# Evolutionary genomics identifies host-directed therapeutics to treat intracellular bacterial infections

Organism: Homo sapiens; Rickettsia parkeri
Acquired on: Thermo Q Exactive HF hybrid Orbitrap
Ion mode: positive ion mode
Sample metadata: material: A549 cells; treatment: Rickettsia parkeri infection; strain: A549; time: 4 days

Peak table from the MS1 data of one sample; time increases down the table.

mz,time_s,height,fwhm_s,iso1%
424.3633,707,9.1e5,43,-
1060.9270,707,6.4e6,6,84
1080.9890,707,2.2e6,12,72
301.7921,708,1.2e6,2,-
1108.0088,708,8.6e5,9,-
1041.8818,709,1.1e6,9,-
577.5192,709,1.0e6,5,-
1037.9296,709,1.0e7,10,-
869.7934,709,6.4e6,6,71
1121.0190,709,1.2e6,12,87
591.5712,710,7.8e6,5,44
565.5546,710,6.6e6,5,42
922.9157,710,3.9e6,5,68
843.7774,710,2.5e6,5,55
847.8114,710,2.5e6,5,56
617.5868,710,1.4e6,5,42
821.7951,710,1.3e6,4,65
977.8515,710,1.3e6,7,-
990.8860,710,1.1e6,3,84
921.9065,710,8.3e5,5,-
906.8846,710,7.9e5,4,-
894.8819,710,7.8e5,5,53
934.9170,710,9.9e6,5,64
960.9325,710,5.4e6,5,70
908.9011,710,3.7e6,5,58
986.9486,710,1.6e6,4,94
1001.9713,710,1.6e6,5,28
537.5242,710,1.1e6,4,-
974.9485,711,5.5e6,6,70
563.5398,711,2.3e6,5,50
873.8278,711,1.3e6,5,58
951.8359,711,9.2e5,8,-
998.9101,711,8.0e6,8,75
1063.9444,711,5.0e6,15,-
895.8090,711,4.4e6,7,74
920.8595,711,4.2e6,6,63
1107.0051,711,1.2e6,9,-
978.8515,711,1.0e6,5,33
619.6020,712,7.6e5,6,49
1000.9647,712,2.4e6,6,-
369.3515,712,1.7e6,6,30
921.8235,712,1.7e6,7,66
947.8396,713,8.7e5,4,53
1018.9167,713,4.1e6,4,82
1026.9835,713,9.6e5,5,75
1076.9997,713,8.3e5,4,62
997.8548,713,7.8e5,4,65
992.9038,714,8.6e6,4,75
776.7276,714,1.1e6,5,-
638.6563,714,1.8e6,61,-
852.8375,714,1.0e6,5,54
802.7442,714,8.7e5,4,67
664.5877,714,8.0e5,74,-
1088.9565,715,4.9e6,7,86
1024.9250,715,3.6e6,8,82
520.5093,715,3.0e6,109,-
1114.9725,715,1.3e6,5,76
991.8665,715,9.7e6,6,-
967.8938,715,3.2e6,4,-
438.3792,715,1.2e6,65,-
1050.9389,716,2.0e6,6,77
240.4779,716,1.2e6,5,-
1048.9278,716,9.4e5,4,77
968.9005,716,5.8e6,8,64
904.8726,716,2.9e6,5,69
878.8547,716,2.8e6,5,67
687.6283,716,1.3e6,4,52
1007.8407,716,1.0e6,5,84
779.5933,716,9.1e5,4,-
392.2279,716,3.9e6,218,-
246.7229,716,3.3e6,4,27
240.2191,716,2.6e6,4,22
246.7311,716,2.4e6,4,25
246.9737,716,2.3e6,4,-
537.5367,716,1.9e6,27,-
240.2270,716,1.9e6,4,28
240.4699,716,1.7e6,4,-
246.9819,716,1.7e6,4,-
253.2266,716,1.0e6,5,31
1097.0205,717,7.9e6,7,82
1083.0047,717,7.3e6,7,83
965.8514,717,7.1e6,6,55
1018.9718,717,6.4e6,5,77
1004.9574,717,5.8e6,4,70
1016.9557,717,5.7e6,6,56
992.8643,717,5.5e6,4,30
1017.8821,717,3.1e6,7,57
1029.9587,717,2.0e6,6,-
930.8866,717,1.9e6,6,75
778.5900,717,1.1e6,21,-
639.6599,717,1.0e6,56,-
625.6442,717,8.7e5,49,-
253.2350,717,8.4e5,5,-
961.4326,717,7.8e5,5,60
661.6130,717,7.5e5,4,-
301.7966,717,2.5e6,3,-
908.8637,717,2.0e6,4,74
939.8366,717,1.9e6,4,77
752.5655,717,1.4e6,60,-
981.8249,717,9.8e5,5,75
526.4319,718,9.3e5,62,-
575.5036,718,7.9e5,5,-
667.6911,718,7.9e5,45,-
1076.9566,719,8.6e5,8,-
1006.9154,719,1.3e6,3,68
566.5706,719,7.5e5,22,-
956.9010,720,1.1e6,8,57
750.5592,720,8.4e6,83,-
765.5781,720,5.0e6,83,31
1124.0404,720,2.0e6,6,-
666.6876,720,1.7e6,45,-
1043.8985,720,1.2e6,4,-
1062.9407,720,6.4e6,16,-
1109.0206,720,2.2e6,7,83
1135.0361,720,1.4e6,4,59
1069.9134,720,7.3e5,4,-
1018.9147,721,4.7e6,3,83
897.8247,721,2.1e6,3,56
1044.9299,721,1.6e6,4,72
979.8670,721,1.5e6,4,66
1005.8821,721,1.3e6,3,62
1149.0515,721,1.3e6,4,69
645.6183,721,8.9e5,3,45
1090.9688,721,6.5e6,6,77
866.8542,721,6.3e6,3,62
1002.9805,721,4.5e6,3,81
962.9485,721,4.2e6,3,93
976.9647,721,4.0e6,3,73
1123.0365,721,2.3e6,6,-
619.6027,721,2.2e6,4,51
923.8394,721,2.1e6,3,78
1028.9972,721,2.1e6,4,89
563.5399,721,1.6e6,4,45
901.8580,721,1.2e6,4,63
681.4838,721,1.1e6,38,-
936.9336,721,9.7e5,3,66
949.8553,721,9.4e5,3,53
1026.9418,722,8.4e6,5,79
992.9025,722,1.6e6,2,-
593.5858,722,1.5e6,4,53
875.8427,722,1.2e6,4,68
591.5717,722,1.1e6,3,36
950.9480,722,1.0e6,3,74
647.6337,722,8.4e5,4,47
970.9165,722,6.5e6,7,77
1116.9857,722,2.8e6,4,86
1539.4538,722,1.6e6,2,137
369.3517,723,8.6e6,3,33
1046.9464,723,7.3e6,3,71
778.7440,723,3.8e6,3,70
1513.4385,723,3.0e6,3,115
1105.0304,723,2.3e6,3,96
1025.8863,723,1.7e6,3,49
475.4149,723,8.4e5,36,-
1052.9572,723,3.4e6,5,84
1487.4236,723,1.7e6,3,116
752.7290,723,1.2e6,2,57
993.8832,724,6.4e6,4,-
1019.8984,724,6.0e6,4,-
565.5677,724,2.1e6,25,-
1045.9143,724,1.0e6,4,-
488.4068,724,8.8e5,46,-
1009.8557,724,8.7e5,4,-
1143.0033,724,7.9e5,5,81
1035.8721,724,7.5e5,4,-
1111.0366,724,3.3e6,5,90
253.7307,724,2.6e6,3,29
253.7393,724,1.9e6,4,30
253.9815,724,1.8e6,3,-
478.3896,724,1.6e6,45,-
577.5195,724,1.4e6,4,49
1016.0715,724,1.4e6,4,-
253.9900,724,1.4e6,3,-
1015.8206,724,1.2e6,2,-
715.6595,724,1.1e6,3,44
603.5349,724,1.1e6,4,-
1078.9661,724,9.3e5,6,86
230.1753,724,9.2e5,46,-
932.9037,725,3.1e6,4,68
247.4778,725,2.1e6,4,-
247.2352,725,1.9e6,4,23
247.4860,725,1.3e6,4,-
482.4055,725,1.1e6,63,-
988.3630,725,8.1e5,3,73
1125.0526,725,4.0e6,5,73
247.2270,725,3.1e6,4,24
906.8858,725,2.2e6,4,63
958.9194,725,1.6e6,4,92
1241.0231,725,1.2e6,2,100
480.2808,725,8.2e5,40,-
1032.9880,725,1.0e7,3,69
967.8687,725,2.8e6,3,33
936.8954,725,2.4e6,3,62
689.6451,725,1.1e6,4,46
240.7233,725,1.1e6,3,-
240.7309,725,7.8e5,3,-
349.2052,725,7.4e5,6,-
994.8836,726,2.0e6,2,-
640.5877,726,7.5e5,61,-
997.9359,726,4.7e6,9,-
